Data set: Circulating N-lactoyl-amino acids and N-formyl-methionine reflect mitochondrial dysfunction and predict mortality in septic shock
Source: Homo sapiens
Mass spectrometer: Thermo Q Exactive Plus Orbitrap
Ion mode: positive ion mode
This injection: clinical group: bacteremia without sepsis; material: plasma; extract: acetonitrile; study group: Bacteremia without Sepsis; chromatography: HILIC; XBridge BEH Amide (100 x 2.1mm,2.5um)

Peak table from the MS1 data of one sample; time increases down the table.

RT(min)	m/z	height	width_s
5.14	325.103	1.2e5	6
5.14	283.116	1.1e5	6
5.14	417.154	9.8e4	5
5.16	133.061	1.2e6	3
5.16	115.050	1.1e6	6
5.16	334.093	1.1e6	7
5.16	328.139	6.6e5	7
5.16	119.016	4.7e5	6
5.16	330.093	4.7e5	7
5.16	203.045	3.7e5	9
5.16	184.072	3.5e5	6
5.16	365.105	3.4e5	9
5.16	129.054	3.1e5	6
5.16	298.114	2.8e5	6
5.16	396.150	2.6e5	6
5.16	328.102	2.5e5	8
5.16	126.055	2.4e5	14
5.16	87.044	2.4e5	6
5.16	205.131	2.1e5	10
5.16	529.142	2.1e5	5
5.16	220.118	1.9e5	9
5.16	158.129	1.8e5	8
5.16	214.053	1.7e5	6
5.16	371.125	1.7e5	6
5.16	284.134	1.6e5	5
5.16	214.082	1.6e5	7
5.16	111.044	1.5e5	7
5.16	209.062	1.5e5	8
5.16	107.049	1.4e5	13
5.16	99.066	1.4e5	15
5.16	162.022	9.5e4	6
5.17	150.058	1.3e6	9
5.17	123.044	1.2e6	13
5.17	161.092	7.6e5	7
5.17	132.102	7.5e5	15
5.17	128.071	6.6e5	28
5.17	152.071	6.5e5	9
5.17	345.129	5.9e5	8
5.17	205.097	5.5e5	14
5.17	91.054	4.4e5	16
5.17	163.060	4.3e5	9
5.17	123.055	4.2e5	7
5.17	133.032	3.9e5	9
5.17	151.070	3.7e5	9
5.17	340.113	3.4e5	8
5.17	429.173	3.4e5	8
5.17	175.071	3.4e5	7
5.17	81.034	3.4e5	8
5.17	80.948	3.2e5	9
5.17	118.065	2.7e5	13
5.17	245.082	2.6e5	16
5.17	102.045	2.4e5	8
5.17	317.128	2.0e5	5
5.17	421.102	2.0e5	5
5.17	109.029	2.0e5	8
5.17	192.069	1.9e5	5
5.17	104.053	1.8e5	10
5.17	313.083	1.7e5	8
5.17	99.044	1.6e5	10
5.17	239.106	1.5e5	7
5.17	386.145	1.3e5	6
5.17	82.945	1.1e5	7
5.17	169.080	1.1e5	5
5.17	112.076	1.1e5	15
5.17	103.054	1.1e5	14
5.19	120.081	1.2e6	13
5.19	186.107	1.1e6	9
5.19	315.082	9.3e5	7
5.19	119.049	6.1e5	13
5.19	127.039	6.0e5	10
5.19	97.028	5.3e5	10
5.19	294.100	4.8e5	8
5.19	188.070	4.3e5	14
5.19	89.042	4.1e5	9
5.19	530.148	4.1e5	6
5.19	244.085	2.8e5	5
5.19	314.144	2.3e5	5
5.19	311.037	2.1e5	5
5.19	145.061	1.9e5	10
5.19	248.090	1.9e5	6
5.19	235.071	1.8e5	6
5.19	477.173	1.5e5	5
5.19	117.055	1.2e5	5
5.19	424.217	1.1e5	5
5.19	88.039	1.0e5	16
5.21	162.076	1.4e6	13
5.21	257.074	8.0e5	6
5.21	254.088	6.6e5	7
5.21	317.056	5.5e5	19
5.21	269.074	5.3e5	6
5.21	463.157	5.3e5	6
5.21	80.049	5.2e5	27
5.21	194.118	4.4e5	26
5.21	266.075	4.3e5	7
5.21	203.063	3.8e5	6
5.21	301.118	3.7e5	10
5.21	218.139	3.7e5	6
5.21	244.092	3.5e5	8
5.21	266.067	3.2e5	7
5.21	390.137	2.6e5	9
5.21	272.134	2.5e5	5
5.21	225.047	2.5e5	14
5.21	270.156	2.1e5	8
5.21	163.042	2.0e5	5
5.21	224.059	2.0e5	6
5.21	214.118	2.0e5	9
5.21	339.038	1.9e5	9
5.21	255.108	1.8e5	7
5.21	418.156	1.7e5	14
5.21	203.065	1.6e5	5
5.21	222.043	1.4e5	8
5.21	388.121	1.3e5	8
5.21	150.086	1.3e5	12
5.21	277.035	1.3e5	6
5.21	227.128	1.2e5	8
5.21	175.119	1.2e5	14
5.21	221.092	9.0e4	10
5.23	145.050	1.4e6	9
5.23	86.060	1.1e6	12
5.23	286.119	1.1e6	6
5.23	236.113	4.4e5	7
5.23	431.166	4.1e5	5
5.23	341.098	2.7e5	5
5.23	524.133	2.3e5	7
5.23	232.118	1.8e5	6
5.23	258.118	1.8e5	6
5.23	124.039	1.8e5	18
5.23	396.126	1.8e5	16
5.23	397.110	1.4e5	7
5.23	156.065	1.0e5	8
5.25	240.061	1.4e6	5
5.25	164.092	1.2e6	7
5.25	283.140	9.9e5	6
5.25	180.102	8.7e5	5
5.25	230.096	8.3e5	6
5.25	382.089	4.9e5	5
5.25	353.084	4.3e5	5
5.25	254.100	4.2e5	6
5.25	191.103	4.1e5	8
5.25	238.074	4.1e5	12
5.25	281.100	4.0e5	5
5.25	359.037	4.0e5	6
5.25	459.220	3.7e5	7
5.25	452.073	3.6e5	3
5.25	112.051	3.5e5	6
5.25	349.151	3.1e5	5
5.25	316.102	2.8e5	7
5.25	430.091	2.5e5	5
5.25	291.118	2.5e5	9
5.25	169.061	2.3e5	16
5.25	276.070	2.1e5	5
5.25	261.088	2.0e5	14
5.25	189.123	1.9e5	8
5.25	306.106	1.7e5	13
5.25	303.095	1.7e5	7
5.25	147.113	1.6e5	16
5.25	371.133	1.5e5	7
5.25	122.027	1.5e5	14
5.25	85.040	1.3e5	22
5.25	151.087	1.1e5	12
5.25	256.300	1.0e5	35
5.25	399.126	1.0e5	13
5.27	271.092	1.2e6	5
5.27	308.141	1.1e6	5
5.27	190.107	9.5e5	7
5.27	302.171	8.7e5	11
5.27	222.079	6.7e5	7
5.27	208.064	4.8e5	6
5.27	156.077	4.8e5	17
5.27	139.050	4.6e5	6
5.27	242.113	4.5e5	6
5.27	208.118	4.2e5	5
5.27	161.038	3.7e5	7
5.27	188.092	3.6e5	11
5.27	249.085	3.4e5	7
5.27	81.045	3.2e5	9
5.27	246.091	3.2e5	5
5.27	318.095	2.5e5	7
5.27	136.037	2.4e5	7
5.27	258.108	2.3e5	6
5.27	262.129	2.2e5	8
5.27	136.062	1.7e5	6
5.27	445.211	1.7e5	5
5.27	326.123	1.7e5	5
5.27	488.148	1.5e5	6
5.27	307.026	1.3e5	7
5.27	194.102	1.2e5	11
5.27	172.097	1.2e5	7
5.27	159.113	8.8e4	7
5.27	218.102	7.9e4	7
5.29	359.112	1.4e6	5
5.29	215.139	1.3e6	20
5.29	245.160	1.2e6	6
5.29	120.066	1.1e6	6
5.29	228.086	9.8e5	6
5.29	213.123	9.0e5	6
5.29	334.139	8.0e5	6
5.29	302.142	5.6e5	5
5.29	365.132	5.1e5	5
5.29	243.123	4.9e5	5
5.29	564.222	4.8e5	5
5.29	225.112	4.7e5	5
5.29	520.232	4.4e5	6
5.29	241.056	4.2e5	4
5.29	267.120	4.1e5	8
5.29	212.999	4.1e5	6
5.29	227.139	4.0e5	7
5.29	304.157	3.9e5	5
5.29	211.119	3.8e5	6
5.29	329.077	3.7e5	5
5.29	358.115	3.3e5	5
5.29	191.017	3.2e5	5
5.29	202.068	3.1e5	8
5.29	100.076	3.0e5	20
5.29	298.101	3.0e5	5
5.29	327.068	2.9e5	13
5.29	459.154	2.9e5	5
5.29	245.100	2.8e5	5
5.29	426.212	2.5e5	6
5.29	227.103	2.1e5	13
5.29	217.118	2.0e5	7
5.29	354.156	1.9e5	5
5.29	176.092	1.9e5	13
5.29	235.025	1.9e5	6
5.29	381.027	1.9e5	5
5.29	139.098	1.7e5	7
5.29	270.095	1.7e5	5
5.29	170.092	1.6e5	7
5.29	309.130	1.6e5	6
5.29	206.102	1.6e5	13
5.29	220.064	1.5e5	13
5.29	119.086	1.3e5	7
5.29	396.038	1.3e5	6
5.29	128.107	1.2e5	14
5.29	165.091	1.1e5	5
5.29	254.059	1.0e5	13
5.29	255.145	9.5e4	8
5.29	463.142	8.2e4	5
5.29	202.119	7.3e4	7
5.31	311.087	5.9e5	5
5.31	285.119	5.8e5	5
5.31	508.138	4.6e5	7
5.31	201.037	4.0e5	5
5.31	230.186	3.6e5	10
5.31	346.222	3.4e5	6
5.31	226.155	2.8e5	8
5.31	216.098	2.6e5	6
5.31	309.101	2.1e5	6
5.31	356.120	1.6e5	5
5.31	75.055	1.6e5	14
5.31	261.144	1.0e5	8
5.31	403.009	8.6e4	5
5.33	488.162	6.0e5	5
5.33	178.107	5.4e5	5
5.33	195.038	4.7e5	4
5.33	173.056	2.0e5	5
5.35	119.073	1.3e6	5
5.35	88.076	7.4e5	14
5.35	281.079	3.9e5	7
5.35	247.129	3.4e5	5
5.35	378.139	3.2e5	5
5.35	159.076	2.8e5	5
5.35	93.065	2.5e5	5
5.35	131.082	2.4e5	5
5.35	399.069	2.2e5	4
5.35	218.081	1.5e5	5
5.35	272.134	1.3e5	4
5.35	218.114	1.2e5	5
5.37	273.108	1.3e6	4
5.37	279.048	7.4e5	4
5.37	249.037	5.9e5	6
5.37	504.265	5.0e5	5
5.37	225.046	3.6e5	4
5.37	335.074	3.4e5	6
5.37	282.097	2.7e5	5
5.37	375.098	2.0e5	6
5.37	244.947	1.5e5	5
5.39	129.066	5.6e5	12
5.39	203.139	4.4e5	5
5.39	78.956	1.5e5	7
5.41	198.053	1.1e6	6
5.41	181.037	5.2e5	5
5.41	376.787	4.0e5	6
5.41	158.021	3.0e5	5
5.41	460.238	1.7e5	5
5.41	176.128	1.3e5	7
5.41	200.068	1.1e5	6
5.43	267.110	1.2e6	14
5.43	279.110	4.4e5	14
5.43	242.079	4.0e5	9
5.43	191.982	3.4e5	7
5.43	176.011	3.3e5	8
5.43	176.866	2.9e5	9
5.43	179.982	1.7e5	5
5.43	321.061	1.2e5	6
5.43	148.940	1.0e5	6
5.43	476.762	8.5e4	6
5.45	136.934	1.5e6	7
5.45	330.818	1.3e6	14
5.45	140.936	1.2e6	5
5.45	136.933	6.7e5	5
5.45	268.982	5.0e5	6
5.45	630.780	4.9e5	12
5.45	166.951	4.5e5	9
5.45	332.817	3.8e5	16
5.45	274.910	3.7e5	12
5.45	570.761	3.4e5	13
5.45	136.951	3.0e5	5
5.45	220.941	2.6e5	12
5.45	474.764	2.3e5	9
5.45	263.002	2.3e5	8
5.45	136.929	2.0e5	5
5.45	340.055	1.9e5	6
5.45	632.759	1.9e5	7
5.45	356.855	1.9e5	12
5.45	84.911	1.8e5	15
5.45	365.087	1.8e5	12
5.45	169.961	1.7e5	14
5.45	572.779	1.5e5	9
5.45	572.741	1.2e5	6
5.45	610.717	1.0e5	13
5.45	196.961	9.1e4	7
5.45	534.785	8.4e4	5
5.47	568.783	1.3e6	10
5.47	122.924	1.2e6	13
5.47	848.818	1.2e6	6
5.47	334.873	1.1e6	12
5.47	180.871	9.8e5	14
5.47	486.837	9.5e5	10
5.47	165.967	9.2e5	6
5.47	256.982	8.6e5	11
5.47	628.802	8.5e5	10
5.47	513.053	8.4e5	5
5.47	530.826	8.3e5	10
5.47	112.896	7.7e5	14
5.47	374.809	7.5e5	14
5.47	867.796	7.3e5	6
5.47	472.785	7.0e5	14
5.47	414.897	6.8e5	9
5.47	138.919	6.5e5	16
5.47	194.905	5.5e5	13
5.47	276.850	5.3e5	14
5.47	611.030	5.3e5	5
5.47	584.815	4.8e5	9
5.47	886.774	4.5e5	6
5.47	77.927	4.1e5	10
5.47	214.084	3.8e5	6
5.47	336.872	3.8e5	10
5.47	512.874	3.7e5	7
5.47	388.860	3.6e5	13
5.47	428.795	3.6e5	14
5.47	488.835	3.6e5	10
5.47	766.713	3.4e5	10
5.47	320.876	3.3e5	7
5.47	121.923	3.2e5	13
5.47	376.825	3.2e5	13
5.47	294.879	3.0e5	13
5.47	804.671	3.0e5	6
5.47	474.783	2.9e5	7
5.47	376.806	2.9e5	14
5.47	670.736	2.9e5	5
5.47	608.718	2.8e5	7
5.47	668.736	2.6e5	8
5.47	706.695	2.4e5	6
5.47	962.682	2.4e5	7
5.47	532.806	2.3e5	7
5.47	610.850	2.3e5	6
5.47	638.737	2.2e5	10
5.47	632.782	2.1e5	13
5.47	905.752	2.1e5	6
5.47	390.858	2.0e5	7
5.47	920.756	1.9e5	7
5.47	437.142	1.9e5	5
5.47	114.893	1.9e5	15
5.47	474.802	1.8e5	13
5.47	514.872	1.7e5	5
5.47	624.748	1.6e5	7
5.47	514.832	1.6e5	9
5.47	416.895	1.6e5	12
5.47	904.639	1.5e5	5
5.47	454.832	1.5e5	6
5.47	510.740	1.5e5	14
5.47	258.980	1.4e5	7
5.47	670.758	1.3e5	7
5.47	526.772	1.3e5	13
5.47	276.868	1.3e5	10
5.47	902.648	1.3e5	9
5.47	79.990	1.2e5	16
5.47	924.730	1.2e5	6
5.47	355.011	1.0e5	8
5.47	552.808	1.0e5	5
5.47	534.804	9.9e4	14
5.49	86.060	1.2e6	3
5.49	764.737	1.0e6	7
5.49	318.878	9.6e5	9
5.49	532.844	8.2e5	7
5.49	434.867	6.7e5	10
5.49	220.901	6.2e5	10
5.49	862.713	6.2e5	7
5.49	630.822	5.9e5	6
